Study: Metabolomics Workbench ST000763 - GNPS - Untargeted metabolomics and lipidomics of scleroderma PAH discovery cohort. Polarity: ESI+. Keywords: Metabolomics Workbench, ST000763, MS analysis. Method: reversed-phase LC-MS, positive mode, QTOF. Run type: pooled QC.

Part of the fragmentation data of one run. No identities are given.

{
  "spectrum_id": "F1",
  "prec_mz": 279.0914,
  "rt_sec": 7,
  "msms": [[219.0804, 15], [219.0443, 24], [219.0078, 11], [205.0771, 9], [201.0371, 57], [173.0422, 5], [159.0254, 57], [158.9894, 70], [149.0164, 79], [98.9716, 100], [88.1092, 22]]
}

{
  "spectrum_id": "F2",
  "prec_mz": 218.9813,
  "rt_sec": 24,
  "msms": [[203.1358, 3], [136.9348, 100]]
}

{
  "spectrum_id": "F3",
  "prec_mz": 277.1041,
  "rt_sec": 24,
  "msms": [[277.1027, 100], [259.1145, 1], [217.0859, 2], [216.9495, 1], [195.0407, 3], [194.9995, 1], [194.0379, 1], [136.9413, 3], [112.8966, 43], [96.9225, 3]]
}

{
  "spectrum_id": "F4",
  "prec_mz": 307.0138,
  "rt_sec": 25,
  "msms": [[307.0133, 100], [265.1632, 1], [265.0254, 1], [247.0684, 1], [247.0145, 1], [244.9713, 1], [230.0853, 2], [225.1149, 1], [225.0881, 2], [225.0578, 1], [225.0377, 1], [220.1775, 1], [209.0125, 2], [208.9506, 1], [201.0392, 1], [180.0658, 1], [167.0873, 3], [166.9502, 4], [165.0697, 1], [150.9821, 1], [137.0944, 1], [136.9413, 1], [120.9681, 1], [112.8941, 1], [88.1176, 1]]
}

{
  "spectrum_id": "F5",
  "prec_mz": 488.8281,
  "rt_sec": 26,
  "msms": [[488.8257, 68], [428.9259, 58], [407.1794, 100], [407.1105, 25], [407.0350, 44], [407.0128, 28], [406.9673, 25], [391.2325, 25], [391.1851, 25], [391.1415, 25], [391.1144, 58], [391.0316, 31], [390.9826, 77], [390.9646, 40], [390.8474, 31], [309.1451, 33], [309.1059, 22], [309.0211, 41], [307.0238, 27], [307.0164, 31], [292.8741, 73], [284.9729, 21], [234.9172, 28], [226.9823, 23], [136.9799, 22], [136.9389, 56], [112.8955, 47], [102.1320, 25]]
}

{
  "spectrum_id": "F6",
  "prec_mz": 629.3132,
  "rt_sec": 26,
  "msms": [[629.3095, 100], [627.3184, 1], [597.2222, 1], [581.2512, 2], [547.3021, 1], [449.0505, 1], [427.1651, 1], [427.1280, 3], [426.1415, 4], [425.1344, 19], [409.1606, 3], [381.1334, 1], [377.1282, 1], [349.1827, 1], [349.1353, 1], [349.1009, 6], [349.0601, 2], [343.1024, 2], [343.0855, 1], [331.1216, 1], [331.1021, 5], [331.0445, 1], [319.0948, 6], [303.1330, 2], [299.1328, 1], [267.0754, 1], [243.1802, 2]]
}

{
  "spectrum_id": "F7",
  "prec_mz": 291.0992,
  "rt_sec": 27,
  "msms": [[274.1626, 54], [273.2566, 31], [245.1889, 15], [231.0807, 57], [213.0506, 21], [209.1084, 68], [205.1373, 27], [167.0853, 100], [165.0706, 30], [150.0583, 11], [127.1035, 32], [111.0414, 15], [109.1017, 20], [109.0954, 15], [88.1179, 13], [78.9559, 12]]
}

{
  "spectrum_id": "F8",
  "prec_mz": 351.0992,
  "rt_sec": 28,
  "msms": [[351.0994, 100], [334.1835, 1], [333.2604, 2], [307.0645, 2], [292.1775, 1], [291.1543, 1], [291.1277, 2], [291.0857, 8], [291.0671, 1], [291.0339, 3], [269.1761, 4], [269.1161, 3], [269.0916, 1], [269.0771, 3], [268.9932, 4], [263.0278, 1], [253.1804, 1], [253.1254, 1], [253.1119, 1], [230.9139, 2], [213.0598, 2], [196.1464, 1], [186.9952, 2], [136.9391, 2], [104.9904, 1], [88.1117, 3], [69.0426, 1], [59.0635, 2]]
}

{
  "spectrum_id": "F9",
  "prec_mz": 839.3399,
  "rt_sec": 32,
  "msms": [[839.3383, 12], [453.1662, 100], [425.1359, 45]]
}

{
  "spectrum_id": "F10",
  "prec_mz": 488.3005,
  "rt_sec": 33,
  "msms": [[488.3003, 100], [486.7481, 1], [471.3240, 1], [471.3072, 1], [453.3539, 1], [415.2078, 3], [119.0845, 2], [102.1285, 11], [100.1141, 1], [74.0986, 20]]
}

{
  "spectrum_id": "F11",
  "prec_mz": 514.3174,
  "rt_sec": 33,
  "msms": [[514.3160, 100], [512.6788, 1], [415.2111, 18], [281.1385, 2], [135.0818, 2], [119.0861, 10], [100.1134, 23], [83.0868, 2]]
}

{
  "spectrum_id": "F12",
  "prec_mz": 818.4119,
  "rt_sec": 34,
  "msms": [[818.4097, 25], [432.2380, 49], [415.2113, 100], [404.2072, 18], [387.1805, 29], [281.1390, 6], [119.0862, 11]]
}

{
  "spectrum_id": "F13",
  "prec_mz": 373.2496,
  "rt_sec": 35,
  "msms": [[373.2477, 77], [356.2440, 4], [355.2577, 6], [355.1566, 8], [286.1441, 100], [201.0556, 24], [177.0745, 4], [176.0863, 3], [148.0533, 5], [135.0460, 4], [88.1127, 82], [84.0798, 5]]
}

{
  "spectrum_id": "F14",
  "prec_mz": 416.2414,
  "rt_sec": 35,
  "msms": [[136.0833, 5], [135.0803, 8], [120.0891, 62], [119.0857, 100]]
}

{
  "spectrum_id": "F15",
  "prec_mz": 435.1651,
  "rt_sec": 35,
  "msms": [[435.1700, 10], [418.2201, 100], [417.2201, 4], [284.1468, 5], [283.1444, 4], [229.0002, 5], [137.0863, 4], [136.0838, 9], [135.0801, 9], [121.0921, 7], [120.0885, 24], [119.0858, 25]]
}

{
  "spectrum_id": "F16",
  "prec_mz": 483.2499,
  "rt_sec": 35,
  "msms": [[483.2492, 100], [466.3522, 2], [466.1871, 3], [448.3569, 4], [447.3553, 2], [430.3314, 2], [429.3373, 2], [423.2250, 2], [415.2408, 2], [415.2128, 26], [397.1957, 2], [284.1805, 1], [281.1399, 2], [189.1597, 1], [135.0797, 2], [133.0648, 1], [119.0847, 12], [69.0466, 28]]
}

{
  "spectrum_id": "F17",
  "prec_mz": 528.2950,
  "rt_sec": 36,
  "msms": [[528.2928, 100], [511.3854, 29], [511.2037, 4], [493.3820, 9], [493.3595, 7], [475.3752, 3], [468.1320, 23], [415.2126, 80], [397.2027, 5], [394.0834, 4], [327.2023, 36], [283.1770, 8], [281.1381, 3], [260.0060, 6], [248.0312, 5], [239.1519, 5], [195.1275, 5], [177.1169, 4], [173.9713, 3], [151.0945, 3], [135.0788, 7], [133.0850, 11], [119.0849, 27], [114.0903, 6], [114.0653, 4], [113.0762, 3], [89.0611, 6]]
}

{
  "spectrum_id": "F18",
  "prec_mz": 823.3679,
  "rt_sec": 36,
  "msms": [[823.3655, 35], [437.1945, 100], [409.1624, 21]]
}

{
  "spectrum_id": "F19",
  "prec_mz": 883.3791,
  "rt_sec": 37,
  "msms": [[883.3871, 44], [469.2186, 30], [469.1613, 23], [453.1654, 100], [437.1941, 27]]
}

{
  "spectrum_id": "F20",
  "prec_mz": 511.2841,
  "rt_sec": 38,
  "msms": [[511.2820, 100], [494.3817, 6], [453.1673, 45], [453.1390, 3], [437.1893, 17], [416.2137, 2], [415.2813, 2], [415.2094, 5], [119.0831, 3], [97.0762, 71], [96.0839, 3]]
}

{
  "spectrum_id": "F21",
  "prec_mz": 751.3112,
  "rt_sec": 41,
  "msms": [[751.3104, 14], [453.1672, 9], [437.1919, 100], [337.1054, 11]]
}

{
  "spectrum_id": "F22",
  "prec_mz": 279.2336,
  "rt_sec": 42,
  "msms": [[279.2319, 36], [262.1754, 3], [261.1868, 3], [219.0947, 15], [219.0546, 25], [219.0191, 9], [205.0854, 10], [201.0454, 51], [196.1432, 3], [177.0377, 4], [171.0348, 4], [159.0325, 49], [158.9968, 79], [149.1372, 3], [149.0226, 82], [133.0641, 9], [129.0561, 4], [98.9761, 100], [95.0825, 4], [88.1130, 4], [81.0720, 6], [67.0567, 4], [54.9882, 3]]
}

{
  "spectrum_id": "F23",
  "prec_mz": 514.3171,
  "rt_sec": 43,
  "msms": [[514.3158, 100], [454.1622, 2], [415.2123, 23], [281.1385, 3], [135.0801, 3], [119.0859, 12], [100.1132, 25], [83.0870, 3]]
}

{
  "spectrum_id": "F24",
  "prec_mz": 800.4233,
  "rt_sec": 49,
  "msms": [[800.4118, 29], [432.2360, 33], [415.2125, 100], [386.2076, 34], [369.1824, 57], [313.1207, 12], [281.1372, 6], [119.0856, 11]]
}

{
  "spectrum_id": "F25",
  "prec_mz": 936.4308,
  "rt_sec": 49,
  "msms": [[936.4396, 55], [919.4051, 4], [874.3870, 7], [873.3709, 3], [522.2377, 26], [522.1724, 12], [505.2184, 9], [466.1685, 4], [460.1782, 5], [459.1696, 6], [449.1487, 49], [437.1952, 21], [432.2363, 22], [415.2125, 100], [393.0876, 6], [281.1363, 6], [119.0854, 7]]
}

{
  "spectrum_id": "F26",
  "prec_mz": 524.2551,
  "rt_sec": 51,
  "msms": [[524.2550, 15], [507.2245, 9], [451.1651, 100], [433.1528, 9], [395.1037, 19], [387.1940, 9], [377.0924, 5], [331.1313, 12]]
}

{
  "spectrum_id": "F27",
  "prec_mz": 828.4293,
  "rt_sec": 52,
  "msms": [[828.4269, 37], [438.1962, 4], [437.1917, 4], [432.2404, 14], [415.2099, 36], [414.2291, 100], [397.2014, 100], [263.1289, 21], [119.0868, 15]]
}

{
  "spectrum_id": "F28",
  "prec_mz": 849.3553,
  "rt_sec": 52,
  "msms": [[453.1649, 13], [437.1933, 43], [435.1612, 100], [434.2495, 4], [433.2448, 5], [418.2214, 4], [417.2201, 11], [416.2169, 10], [415.2100, 5]]
}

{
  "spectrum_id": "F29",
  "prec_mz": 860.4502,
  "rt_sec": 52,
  "msms": [[860.4414, 29], [474.2861, 9], [473.2743, 3], [461.3014, 3], [457.2583, 3], [456.1785, 4], [454.1775, 7], [453.1734, 17], [447.1996, 3], [446.2547, 50], [445.3207, 8], [439.2542, 7], [438.1976, 8], [437.1873, 5], [432.2458, 10], [429.2285, 100], [417.2159, 4], [415.2334, 7], [415.2122, 38], [411.1830, 3], [295.1567, 4], [295.1216, 4], [281.1544, 8], [135.0814, 4], [133.0969, 3], [119.0859, 16]]
}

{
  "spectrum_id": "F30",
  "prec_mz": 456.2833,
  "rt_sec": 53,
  "msms": [[439.3419, 54], [439.2823, 5], [439.2423, 13], [421.3300, 63], [403.3182, 47], [397.2076, 13], [393.3268, 5], [385.3102, 25], [375.3423, 4], [375.3217, 11], [305.2437, 4], [303.2371, 7], [279.2358, 9], [263.1295, 10], [261.1101, 9], [251.2020, 5], [235.2087, 4], [223.1687, 7], [177.1239, 3], [163.1436, 4], [156.1377, 12], [135.0800, 5], [133.0665, 5], [119.0857, 27], [88.1138, 100], [88.0772, 4], [60.0835, 11], [59.0636, 33]]
}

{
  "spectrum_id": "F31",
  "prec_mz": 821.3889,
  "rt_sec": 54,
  "msms": [[821.3837, 47], [453.1651, 11], [437.1943, 100], [407.1819, 92]]
}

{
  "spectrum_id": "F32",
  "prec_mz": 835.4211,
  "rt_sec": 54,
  "msms": [[453.1669, 7], [438.1913, 3], [437.1940, 87], [421.2038, 100], [420.1892, 4], [419.1805, 3]]
}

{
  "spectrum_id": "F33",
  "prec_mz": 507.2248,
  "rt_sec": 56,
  "msms": [[507.2272, 24], [490.2371, 4], [489.3573, 3], [472.3541, 6], [451.1682, 100], [433.1545, 5], [395.1034, 35], [387.1924, 11], [377.0953, 7], [377.0797, 3], [339.2516, 35], [331.1308, 18], [319.2244, 5], [227.1230, 5], [184.0784, 3], [175.0145, 4], [111.0919, 12]]
}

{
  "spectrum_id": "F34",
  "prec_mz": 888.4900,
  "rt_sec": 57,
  "msms": [[888.4916, 93], [492.3106, 3], [490.3614, 3], [474.2852, 99], [473.3255, 3], [457.2579, 22], [456.2739, 8], [439.2485, 100], [432.2368, 19], [415.2115, 37], [414.2298, 3], [397.2021, 15], [323.1866, 3], [281.1393, 3], [263.1287, 33], [261.1129, 34], [135.0813, 3], [119.0864, 19]]
}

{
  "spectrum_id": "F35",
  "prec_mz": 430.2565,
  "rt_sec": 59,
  "msms": [[430.2562, 100], [413.3196, 3], [413.1962, 32], [395.1958, 10], [385.2014, 5], [377.2945, 3], [377.2242, 2], [372.3277, 2], [371.2084, 2], [357.1559, 6], [311.1282, 3], [281.2510, 5], [279.1204, 27], [263.2294, 5], [261.1189, 2], [251.1258, 22], [199.1107, 3], [151.1443, 2], [151.0715, 2], [135.0792, 2], [134.1038, 3], [133.0976, 3], [133.0649, 43], [119.0844, 9], [111.0454, 4], [102.1288, 3], [88.1132, 59], [85.0253, 3]]
}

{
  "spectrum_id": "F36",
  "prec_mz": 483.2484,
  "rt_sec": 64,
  "msms": [[483.2498, 100], [466.3606, 49], [465.3582, 18], [465.3167, 19], [448.3512, 43], [430.3395, 20], [415.2102, 43], [412.3382, 5], [412.3180, 8], [406.3452, 11], [405.3301, 6], [404.3546, 4], [402.3464, 28], [394.3140, 8], [332.2785, 8], [320.2535, 4], [316.2345, 5], [280.2479, 3], [280.2296, 4], [279.2328, 8], [260.1438, 3], [185.0755, 14], [184.0733, 68], [119.0861, 9], [109.0966, 3], [100.1164, 3], [88.1153, 4], [69.0461, 22]]
}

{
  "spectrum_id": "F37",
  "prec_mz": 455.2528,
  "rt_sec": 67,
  "msms": [[455.2560, 100], [437.3394, 2], [419.3521, 4], [401.3412, 2], [228.2272, 2], [119.0841, 2], [59.0630, 57]]
}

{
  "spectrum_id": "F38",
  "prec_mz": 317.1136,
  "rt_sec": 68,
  "msms": [[317.1151, 100], [300.2643, 34], [300.2108, 3], [299.2553, 6], [282.2495, 64], [281.2484, 6], [264.2394, 19], [257.0044, 3], [256.9673, 9], [246.2440, 3], [246.2283, 9], [244.0673, 2], [236.2505, 4], [236.2336, 3], [196.9442, 4], [194.1839, 4], [148.1173, 3], [124.1181, 3], [123.1169, 3], [120.0882, 2], [81.0700, 4], [69.0713, 2]]
}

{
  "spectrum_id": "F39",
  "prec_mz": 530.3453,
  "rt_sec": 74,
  "msms": [[530.3423, 100], [516.2999, 2], [513.4122, 12], [513.3600, 3], [513.3015, 3], [495.4131, 3], [495.3372, 2], [477.3930, 4], [470.1593, 3], [459.3774, 2], [415.2206, 2], [389.2942, 2], [389.2693, 15], [317.2680, 19], [299.2575, 13], [281.2467, 29], [279.2231, 2], [269.2283, 2], [263.2373, 7], [253.2500, 2], [245.2275, 4], [197.1539, 2], [179.1434, 1], [161.1319, 2], [133.1034, 2], [100.1150, 2], [88.1138, 20], [88.0743, 1]]
}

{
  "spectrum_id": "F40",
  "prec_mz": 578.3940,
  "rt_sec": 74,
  "msms": [[578.3928, 14], [520.3392, 100], [502.3298, 6], [184.0730, 14]]
}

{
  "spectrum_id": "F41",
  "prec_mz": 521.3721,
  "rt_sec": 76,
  "msms": [[519.6810, 4], [503.3329, 63], [444.2591, 3], [338.2770, 5], [185.0760, 36], [184.0728, 100], [124.9995, 7], [105.1103, 7], [104.1074, 22], [86.0972, 4]]
}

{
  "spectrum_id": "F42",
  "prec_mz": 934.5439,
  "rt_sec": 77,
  "msms": [[934.5478, 11], [542.3222, 23], [520.3392, 100]]
}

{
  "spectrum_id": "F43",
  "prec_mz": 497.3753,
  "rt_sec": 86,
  "msms": [[479.3329, 36], [314.2776, 5], [185.0761, 43], [184.0730, 100], [124.9999, 7], [105.1107, 4], [104.1075, 12], [86.0975, 4]]
}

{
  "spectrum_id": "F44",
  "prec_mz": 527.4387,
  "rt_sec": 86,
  "msms": [[527.4427, 100], [520.3344, 1], [519.2982, 1], [518.3196, 9], [510.4016, 1], [510.3761, 1], [510.3239, 10], [510.2980, 7], [509.2767, 9], [502.3109, 7], [497.7755, 3], [492.3682, 14], [484.2432, 3], [478.3415, 5], [478.3137, 8], [474.3640, 6], [468.2812, 10], [467.2657, 5], [459.2641, 2], [455.1853, 4], [426.1389, 4], [386.2770, 17], [341.1784, 4], [313.2887, 2], [219.1705, 10], [184.0722, 15], [104.1065, 9], [59.0631, 29]]
}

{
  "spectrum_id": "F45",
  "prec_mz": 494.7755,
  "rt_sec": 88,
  "msms": [[478.3351, 67], [477.2260, 100], [454.1650, 98], [414.3458, 93], [184.0649, 93]]
}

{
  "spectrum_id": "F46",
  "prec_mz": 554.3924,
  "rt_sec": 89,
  "msms": [[554.3937, 13], [496.3402, 100], [478.3289, 8], [184.0737, 17]]
}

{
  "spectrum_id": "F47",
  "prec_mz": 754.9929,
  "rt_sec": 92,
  "msms": [[754.9874, 19], [519.3228, 10], [518.3212, 100], [497.3435, 7], [496.3391, 78], [478.3260, 6], [459.2477, 19], [184.0724, 7], [104.1076, 4]]
}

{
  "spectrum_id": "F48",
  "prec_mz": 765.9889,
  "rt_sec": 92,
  "msms": [[765.9888, 22], [519.3234, 9], [518.3213, 100], [459.2441, 24]]
}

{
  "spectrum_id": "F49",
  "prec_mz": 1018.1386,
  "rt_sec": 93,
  "msms": [[1018.1310, 100], [1015.3937, 1], [1014.8586, 1], [1013.6434, 1], [955.5192, 1], [955.4883, 1], [770.4692, 1], [523.3631, 2], [522.3552, 5], [518.3208, 1], [510.3488, 1], [497.3372, 2], [496.3373, 8], [478.3292, 1], [184.0738, 4], [104.1092, 1]]
}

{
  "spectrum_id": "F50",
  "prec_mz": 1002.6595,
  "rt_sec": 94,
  "msms": [[1002.6562, 100], [992.6771, 11], [991.6717, 74], [518.3209, 13], [496.3382, 21]]
}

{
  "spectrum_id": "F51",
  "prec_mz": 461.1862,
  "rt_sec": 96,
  "msms": [[461.1875, 100], [444.3679, 3], [443.3872, 2], [443.3578, 3], [433.1565, 37], [405.1353, 13], [405.1176, 15], [401.1472, 1], [377.0889, 11], [341.1982, 4], [341.1439, 2], [335.1727, 7], [327.2196, 2], [321.0318, 9], [317.2012, 1], [281.1805, 16], [279.1135, 8], [271.2120, 3], [271.2008, 2], [244.9931, 6], [223.0508, 7], [205.0387, 2], [193.0546, 2], [147.1248, 1], [147.1134, 2], [147.0199, 3], [133.0635, 3], [119.0836, 2]]
}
